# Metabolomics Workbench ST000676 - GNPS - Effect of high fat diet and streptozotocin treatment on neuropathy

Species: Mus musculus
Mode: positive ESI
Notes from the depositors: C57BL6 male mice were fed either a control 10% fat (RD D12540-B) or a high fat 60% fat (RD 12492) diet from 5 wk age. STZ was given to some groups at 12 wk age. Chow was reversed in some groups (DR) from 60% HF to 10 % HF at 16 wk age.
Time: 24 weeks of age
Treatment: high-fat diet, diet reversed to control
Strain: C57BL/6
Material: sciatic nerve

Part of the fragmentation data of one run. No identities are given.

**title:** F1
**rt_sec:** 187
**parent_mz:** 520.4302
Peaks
159.0735 = 3
242.2836 = 100
309.2796 = 19
476.3830 = 2
503.3099 = 6
503.3862 = 5
503.4129 = 4

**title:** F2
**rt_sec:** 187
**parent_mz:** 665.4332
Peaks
121.0642 = 2
209.1223 = 2
247.2033 = 2
291.2315 = 5
301.1404 = 1
385.2346 = 2
386.2356 = 2
387.3083 = 2
387.3245 = 2
433.1835 = 2
593.8459 = 4
605.2140 = 3
609.3802 = 3
648.3099 = 2
656.9195 = 58
663.2983 = 3
665.4369 = 100

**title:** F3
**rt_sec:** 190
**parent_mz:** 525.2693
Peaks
59.0650 = 4
213.0060 = 5
256.2963 = 10
391.2030 = 6
391.2171 = 18
405.2244 = 29
465.2496 = 100
465.3054 = 3
525.2697 = 46

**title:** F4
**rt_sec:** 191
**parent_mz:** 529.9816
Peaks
58.0671 = 2
140.1437 = 8
417.2938 = 3
417.8504 = 1
470.2568 = 1
473.9118 = 22
528.2885 = 1
529.9813 = 100

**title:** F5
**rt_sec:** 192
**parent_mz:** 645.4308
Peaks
301.1390 = 100
367.2814 = 13
585.4088 = 2
645.4348 = 28

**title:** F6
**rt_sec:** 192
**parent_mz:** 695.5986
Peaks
350.3056 = 3
351.3091 = 100
580.5394 = 28
695.5992 = 35

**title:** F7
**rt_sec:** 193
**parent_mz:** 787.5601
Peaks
309.2101 = 18
383.2472 = 7
401.2575 = 4
443.2668 = 77
635.4883 = 7
653.5014 = 7
667.5125 = 2
727.5397 = 34
787.5607 = 100

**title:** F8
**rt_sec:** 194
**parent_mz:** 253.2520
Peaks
57.0766 = 8
67.0602 = 6
69.0715 = 12
81.0671 = 13
83.0842 = 27
84.0807 = 26
95.0903 = 18
109.1049 = 12
127.0915 = 34
137.1289 = 17
169.1043 = 24
170.0854 = 44
170.1241 = 24
225.1432 = 28
236.1387 = 40
236.1677 = 32
236.1832 = 17
253.2504 = 100

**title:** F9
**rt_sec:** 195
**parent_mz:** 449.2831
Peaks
59.0634 = 68
104.9912 = 13
140.1485 = 3
151.1470 = 2
315.2271 = 4
367.2828 = 100
368.3439 = 3
389.2577 = 27
389.3074 = 2
391.2906 = 3
405.2572 = 2
407.2712 = 2
408.3158 = 5
431.4174 = 2

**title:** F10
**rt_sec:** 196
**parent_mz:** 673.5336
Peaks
282.3178 = 6
283.3239 = 2
329.2430 = 76
367.2797 = 17
389.2513 = 2
389.2716 = 5
484.3606 = 3
613.4946 = 3
613.5246 = 4
638.4731 = 2
656.5035 = 3
664.9331 = 2
673.5398 = 100

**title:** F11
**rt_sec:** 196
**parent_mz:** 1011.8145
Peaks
309.2109 = 12
323.2274 = 3
383.2381 = 3
635.4769 = 6
653.5095 = 4
667.5142 = 97
727.4549 = 4
727.4930 = 2
727.5466 = 13
951.6633 = 8
1011.8017 = 100

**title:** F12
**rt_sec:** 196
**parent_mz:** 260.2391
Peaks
98.9759 = 35
117.0531 = 1
132.0823 = 2
133.0876 = 6
140.0005 = 14
146.0959 = 5
147.1041 = 2
158.9955 = 10
159.0335 = 11
160.1107 = 2
161.1176 = 1
177.0612 = 1
200.0222 = 2
200.0591 = 7
219.0601 = 4
219.0841 = 2
243.1908 = 1
260.2369 = 100

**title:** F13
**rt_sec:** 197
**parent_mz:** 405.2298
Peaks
59.0644 = 6
69.0725 = 2
121.1060 = 3
135.0800 = 2
149.0274 = 3
174.1363 = 4
263.2373 = 2
282.0526 = 4
322.1936 = 4
323.2266 = 70
335.1987 = 3
341.2324 = 4
364.2132 = 7
364.2489 = 9
364.2711 = 4
387.3231 = 4
388.2931 = 12
405.2287 = 100

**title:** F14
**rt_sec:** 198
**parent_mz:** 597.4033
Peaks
164.0159 = 3
219.1761 = 100
256.2946 = 8
270.3113 = 14
270.3272 = 6
271.3179 = 4
271.3313 = 4
301.1326 = 9
319.0963 = 5
319.1276 = 9
319.1909 = 7
328.3148 = 13
496.2177 = 8
537.2521 = 9
597.4092 = 45

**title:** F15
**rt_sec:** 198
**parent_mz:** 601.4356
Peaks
59.0610 = 4
256.9571 = 3
261.0503 = 5
322.3380 = 6
413.3300 = 19
454.3535 = 5
463.2720 = 6
467.2054 = 4
481.1996 = 7
481.2289 = 12
525.3869 = 15
541.1517 = 8
541.1933 = 7
541.2245 = 7
541.2540 = 3
541.3214 = 4
543.3909 = 11
601.4312 = 100

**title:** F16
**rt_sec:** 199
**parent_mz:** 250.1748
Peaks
124.0892 = 8
166.0647 = 9
208.1093 = 11
215.1239 = 16
215.1335 = 27
232.1351 = 6
250.1749 = 100

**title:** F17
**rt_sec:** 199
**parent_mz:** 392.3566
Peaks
57.0724 = 2
71.0874 = 3
113.1332 = 2
149.0231 = 100
150.0260 = 51
167.0334 = 12
168.0376 = 6
279.1580 = 5
280.1620 = 8
322.3082 = 4
392.3555 = 4

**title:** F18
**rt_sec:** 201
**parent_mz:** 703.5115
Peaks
133.0858 = 3
177.1136 = 1
184.0729 = 5
271.3186 = 2
312.3197 = 2
312.3323 = 2
312.3642 = 7
313.3252 = 2
313.3687 = 11
391.2874 = 1
405.2666 = 1
568.8570 = 1
641.7867 = 1
694.9723 = 1
694.9936 = 1
695.0054 = 1
695.4810 = 1
703.5091 = 100

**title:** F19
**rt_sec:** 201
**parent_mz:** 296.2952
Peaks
121.0294 = 3
149.0233 = 100
205.0856 = 18
279.1584 = 21
296.2948 = 46

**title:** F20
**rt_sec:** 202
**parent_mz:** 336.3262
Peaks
55.0573 = 3
57.0374 = 2
69.0685 = 2
88.1118 = 2
99.0412 = 3
123.0751 = 2
150.1367 = 2
172.8991 = 3
276.1555 = 7
283.2416 = 3
294.2775 = 2
294.2937 = 2
319.2818 = 4
319.3138 = 7
336.3294 = 100

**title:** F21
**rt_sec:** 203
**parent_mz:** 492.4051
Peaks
60.0841 = 6
102.1290 = 100
149.0208 = 5
270.3101 = 4
270.3252 = 2
307.0987 = 3
307.1214 = 5
363.1670 = 8
363.1859 = 3
391.2891 = 7
397.0700 = 3
419.2376 = 12
432.2405 = 11
433.2748 = 3
457.3551 = 7
475.2872 = 10
475.3086 = 5

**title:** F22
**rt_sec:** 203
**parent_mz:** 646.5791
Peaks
256.2990 = 100
270.3148 = 15
363.3296 = 5
646.5757 = 40

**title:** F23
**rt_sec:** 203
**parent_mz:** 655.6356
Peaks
209.0799 = 2
270.3173 = 100
271.3211 = 6
312.2986 = 3
377.3185 = 2
582.2809 = 6
638.2964 = 14
638.3351 = 57
638.3727 = 7
638.4031 = 3

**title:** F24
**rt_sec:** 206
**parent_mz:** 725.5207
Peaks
270.3156 = 6
335.1266 = 41
340.3612 = 3
382.2664 = 6
413.2587 = 8
413.2799 = 15
421.2561 = 5
473.9265 = 9
474.4333 = 6
529.9858 = 13
530.4821 = 32
605.5487 = 5
627.5283 = 5
665.1870 = 3
665.2219 = 3
665.5538 = 15
717.0075 = 8
725.5193 = 100

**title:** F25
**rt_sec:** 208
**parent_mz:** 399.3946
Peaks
59.0630 = 12
88.1152 = 10
102.1300 = 6
118.0877 = 41
175.0145 = 15
256.9659 = 5
269.2991 = 6
282.3200 = 7
298.2275 = 4
299.1479 = 5
312.3214 = 11
312.3414 = 6
317.1268 = 7
338.9776 = 11
354.3397 = 5
381.3132 = 7
382.3869 = 8
399.3941 = 100

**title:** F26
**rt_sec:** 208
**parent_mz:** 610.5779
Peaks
57.0752 = 4
270.3138 = 100
284.3102 = 3
301.1376 = 14
311.2961 = 10
327.0149 = 9
327.0846 = 14
327.3533 = 15
413.3811 = 7
550.2753 = 11
569.3701 = 11
610.5784 = 43

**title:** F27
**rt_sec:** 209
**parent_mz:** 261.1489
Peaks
98.9763 = 100
99.9783 = 13
140.0014 = 44
141.0042 = 8
158.9935 = 11
159.0284 = 27
159.9962 = 16
160.0381 = 33
163.1141 = 16
244.1629 = 34

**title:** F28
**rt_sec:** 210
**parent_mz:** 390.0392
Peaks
59.0637 = 13
95.0833 = 5
167.0337 = 14
235.2442 = 8
260.1912 = 18
307.1211 = 38
355.2847 = 46
355.2985 = 21
373.2996 = 77
373.3214 = 100
373.3417 = 21

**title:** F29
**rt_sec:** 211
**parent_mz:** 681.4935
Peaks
298.3105 = 4
398.2941 = 3
495.2638 = 3
496.2699 = 3
496.2831 = 3
496.4015 = 3
496.4227 = 4
551.3320 = 3
552.3343 = 18
607.4073 = 5
608.3842 = 19
608.4083 = 10
663.4813 = 2
664.4550 = 100
672.9753 = 5
681.4938 = 88

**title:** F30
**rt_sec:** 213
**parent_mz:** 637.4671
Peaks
89.0611 = 2
133.0863 = 3
177.1120 = 3
221.1388 = 1
282.3146 = 4
298.3096 = 5
299.3097 = 2
312.3696 = 2
326.3759 = 2
339.3517 = 2
340.3235 = 2
340.3572 = 44
385.3626 = 3
494.3000 = 2
502.8229 = 1
620.4278 = 1
628.9558 = 14
637.4699 = 100

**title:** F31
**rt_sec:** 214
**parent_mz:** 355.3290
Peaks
59.0635 = 5
71.0876 = 3
152.0675 = 5
235.0570 = 14
296.2942 = 9
297.3426 = 4
307.3004 = 4
310.3177 = 13
313.2535 = 3
320.3211 = 14
324.3250 = 8
337.2936 = 4
337.3168 = 24
337.3322 = 11
337.3662 = 14
338.3079 = 3
338.3352 = 15
355.3304 = 100

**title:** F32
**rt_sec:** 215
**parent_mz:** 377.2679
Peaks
57.0724 = 6
71.0879 = 8
135.0882 = 6
137.0870 = 8
149.0238 = 60
217.0545 = 9
247.1368 = 23
256.9633 = 59
261.0457 = 14
268.2673 = 7
279.0566 = 5
279.1597 = 9
298.3126 = 7
317.0169 = 9
342.3093 = 23
359.3262 = 6
360.3217 = 27
377.2704 = 100

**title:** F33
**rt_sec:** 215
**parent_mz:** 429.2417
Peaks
59.0624 = 2
86.1027 = 2
132.1101 = 1
132.1374 = 37
295.1872 = 1
295.2052 = 1
383.3369 = 5
410.4268 = 1
411.4357 = 5
411.4478 = 1
412.1515 = 3
412.2919 = 1
429.2394 = 100

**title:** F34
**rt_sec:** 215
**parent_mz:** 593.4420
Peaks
133.0858 = 4
177.1140 = 4
284.2935 = 8
296.2957 = 4
296.3303 = 100
298.3124 = 15
310.3075 = 4
458.7903 = 2
584.9276 = 16
593.4410 = 74

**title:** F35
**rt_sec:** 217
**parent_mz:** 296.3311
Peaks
69.0719 = 1
83.0879 = 2
97.1018 = 2
121.0289 = 2
149.0235 = 64
205.0848 = 10
279.1593 = 11
296.3319 = 100

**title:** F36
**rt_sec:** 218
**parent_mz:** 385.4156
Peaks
88.1138 = 100
298.3113 = 16
368.3782 = 3
385.4148 = 43

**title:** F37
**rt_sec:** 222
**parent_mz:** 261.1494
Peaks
98.9765 = 100
99.9808 = 41
107.0462 = 18
107.0556 = 15
135.0808 = 58
140.0004 = 24
141.0013 = 23
159.0323 = 32
160.0027 = 8
160.0311 = 32
163.1134 = 8
165.0884 = 16
177.1330 = 21
191.1410 = 48
201.0310 = 14
201.0625 = 36
226.1903 = 19
261.1531 = 10

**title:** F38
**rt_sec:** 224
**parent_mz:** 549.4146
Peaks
89.0588 = 5
177.1030 = 6
204.9834 = 8
270.2838 = 13
270.3087 = 20
270.3283 = 6
271.1115 = 5
271.3227 = 30
309.1927 = 4
317.1038 = 27
335.1239 = 5
377.1369 = 8
386.3419 = 5
414.8009 = 9
489.2487 = 67
540.8834 = 4
540.8995 = 20
549.4167 = 100

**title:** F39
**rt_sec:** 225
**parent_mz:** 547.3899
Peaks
88.1151 = 100
89.1142 = 30
157.0810 = 37
292.2423 = 23
317.0951 = 83
413.2720 = 68
479.2658 = 65
487.0093 = 30
487.2397 = 87
489.2643 = 92
502.4198 = 67
502.4413 = 23
506.2600 = 23
512.4185 = 46
529.4047 = 31
530.3798 = 96
530.4412 = 39
545.6342 = 32

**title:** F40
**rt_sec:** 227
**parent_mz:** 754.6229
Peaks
297.3348 = 2
298.3109 = 16
298.3460 = 34
364.3741 = 1
401.2222 = 6
413.2603 = 1
457.2867 = 12
458.2937 = 1
459.2836 = 1
752.1844 = 1
754.6165 = 100

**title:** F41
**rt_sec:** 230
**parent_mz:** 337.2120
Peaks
59.0631 = 100
69.0710 = 2
95.0877 = 4
97.1031 = 2
123.1181 = 4
133.0967 = 3
134.1092 = 2
206.1938 = 2
222.2321 = 2
227.2282 = 2
235.2121 = 2
241.2434 = 2
279.0921 = 7
302.2917 = 12
319.2839 = 4
319.3130 = 5
320.3051 = 42
337.2135 = 65

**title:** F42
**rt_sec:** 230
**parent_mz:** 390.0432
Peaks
59.0682 = 13
101.0568 = 6
129.0594 = 39
130.0596 = 46
147.1194 = 7
149.0301 = 74
355.2002 = 22
355.2475 = 33
355.2667 = 22
355.2960 = 43
372.3055 = 44
373.1851 = 33
373.3228 = 100

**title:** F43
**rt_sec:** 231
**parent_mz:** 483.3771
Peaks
59.0628 = 3
88.1152 = 8
89.0651 = 5
89.1242 = 3
133.0809 = 2
177.1108 = 4
340.2106 = 14
341.3355 = 4
348.7208 = 12
385.3659 = 2
423.2862 = 11
423.3098 = 2
425.3712 = 11
447.3914 = 2
465.4383 = 6
465.4604 = 4
474.8621 = 48
483.3778 = 100

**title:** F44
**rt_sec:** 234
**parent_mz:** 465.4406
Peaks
74.0979 = 11
75.1015 = 2
88.1140 = 9
140.1447 = 4
185.1680 = 4
301.1421 = 4
323.2283 = 1
348.3287 = 2
352.3246 = 1
352.3478 = 2
362.3421 = 1
405.2248 = 3
407.3498 = 2
423.4232 = 2
429.4054 = 2
447.4084 = 1
447.4303 = 1
465.4438 = 100

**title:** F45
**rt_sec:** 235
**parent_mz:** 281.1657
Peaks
65.0420 = 2
121.0287 = 4
122.0324 = 4
123.0352 = 4
149.0232 = 59
150.0265 = 81
151.0276 = 100
205.0854 = 4
206.0877 = 6
207.0921 = 21
281.1640 = 29

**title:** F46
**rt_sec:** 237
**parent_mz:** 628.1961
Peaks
207.0257 = 3
223.0645 = 23
248.9901 = 3
266.9934 = 17
281.0512 = 31
284.3269 = 6
297.0826 = 11
301.1448 = 3
341.0161 = 21
355.0692 = 95
371.1007 = 100
429.0883 = 16
445.1229 = 45
453.3544 = 5
593.1432 = 13
593.1664 = 5
611.1633 = 7
628.1999 = 82

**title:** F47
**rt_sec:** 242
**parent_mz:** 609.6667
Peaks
272.2951 = 3
284.3312 = 100
285.3350 = 5
326.3417 = 34
609.6665 = 31

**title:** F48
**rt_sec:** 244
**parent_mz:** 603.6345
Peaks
284.3311 = 100
285.3358 = 3
603.6312 = 39

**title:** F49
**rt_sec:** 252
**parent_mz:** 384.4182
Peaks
59.0631 = 4
112.1117 = 2
254.2882 = 4
288.9403 = 4
302.1455 = 25
310.3115 = 18
310.3413 = 6
312.3616 = 5
326.3470 = 5
328.3575 = 100
338.3476 = 3
339.3495 = 4
349.3553 = 4
366.3297 = 4
366.3647 = 9
366.4045 = 14
367.2639 = 6
367.3624 = 73

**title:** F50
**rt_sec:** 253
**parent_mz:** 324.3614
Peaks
57.0722 = 2
97.1022 = 3
111.1198 = 2
149.0223 = 14
205.0853 = 5
279.1601 = 11
306.3156 = 4
324.3608 = 100

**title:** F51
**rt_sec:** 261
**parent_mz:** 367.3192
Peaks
81.0712 = 2
88.1127 = 100
89.1154 = 38
110.0584 = 3
162.1231 = 2
263.0153 = 3
271.0202 = 2
280.0977 = 4
296.3339 = 3
297.3326 = 4
322.3133 = 12
325.3345 = 8
339.3423 = 6
349.3351 = 24

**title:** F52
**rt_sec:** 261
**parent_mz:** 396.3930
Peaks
59.0635 = 13
118.0890 = 1
118.1209 = 3
254.2862 = 17
284.3318 = 3
325.2878 = 2
326.3374 = 14
336.3377 = 2
338.3394 = 72
354.3319 = 10
378.3780 = 11
379.3164 = 2
379.3506 = 5
396.3884 = 100

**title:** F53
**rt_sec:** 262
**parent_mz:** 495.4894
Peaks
208.1676 = 2
210.1799 = 1
239.2083 = 1
268.2925 = 2
284.3409 = 1
308.3379 = 2
348.3189 = 2
349.3188 = 1
349.3355 = 1
413.2661 = 24
434.4693 = 1
437.4110 = 1
460.4491 = 3
477.2339 = 1
477.4742 = 26
478.4596 = 6
478.4801 = 2
495.4852 = 100

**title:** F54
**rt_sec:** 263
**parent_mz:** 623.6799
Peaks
88.1102 = 2
284.2909 = 2
284.3299 = 100
285.3338 = 7
286.3073 = 5
286.3349 = 2
312.3256 = 69
334.2339 = 3
338.3367 = 4
339.3412 = 3
340.3547 = 75
352.2487 = 5
565.5421 = 2
570.4562 = 3
588.4740 = 9
606.4766 = 30
623.6718 = 53

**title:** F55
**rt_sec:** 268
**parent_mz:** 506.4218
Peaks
88.1135 = 34
116.1454 = 3
270.3237 = 3
284.3300 = 4
321.1209 = 5
360.3216 = 6
377.1718 = 3
377.2022 = 10
393.3904 = 3
405.3454 = 3
423.2132 = 5
433.2555 = 12
446.3971 = 3
488.3409 = 2
488.5025 = 16
489.3146 = 36
489.4316 = 3
506.4219 = 100

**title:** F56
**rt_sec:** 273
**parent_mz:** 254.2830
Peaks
55.0604 = 2
58.0649 = 2
58.0717 = 7
69.0716 = 1
127.0930 = 1
128.0432 = 1
212.1028 = 2
212.9512 = 1
237.1652 = 3
254.2853 = 100

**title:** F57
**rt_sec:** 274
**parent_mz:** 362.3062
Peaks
57.0742 = 1
249.0693 = 10
250.0686 = 15
277.2168 = 3
279.1892 = 2
291.3572 = 1
292.2594 = 48
295.2150 = 4
305.1290 = 5
306.1335 = 15
309.2509 = 3
327.2204 = 2
327.2551 = 3
327.2848 = 6
345.2213 = 1
345.2628 = 3
345.3104 = 2
362.3064 = 100

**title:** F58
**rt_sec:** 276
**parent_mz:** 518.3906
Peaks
249.0680 = 6
305.1317 = 14
361.1934 = 59
417.2546 = 54
473.3186 = 100

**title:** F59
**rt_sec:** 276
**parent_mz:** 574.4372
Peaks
60.0834 = 1
102.1285 = 41
149.0224 = 1
205.0837 = 1
279.1597 = 2
305.1298 = 1
361.1915 = 4
417.2546 = 5
473.3162 = 14
574.4372 = 100

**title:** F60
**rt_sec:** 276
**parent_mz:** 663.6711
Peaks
326.3416 = 100
495.2696 = 6
551.3398 = 3
607.3902 = 9
663.6767 = 18
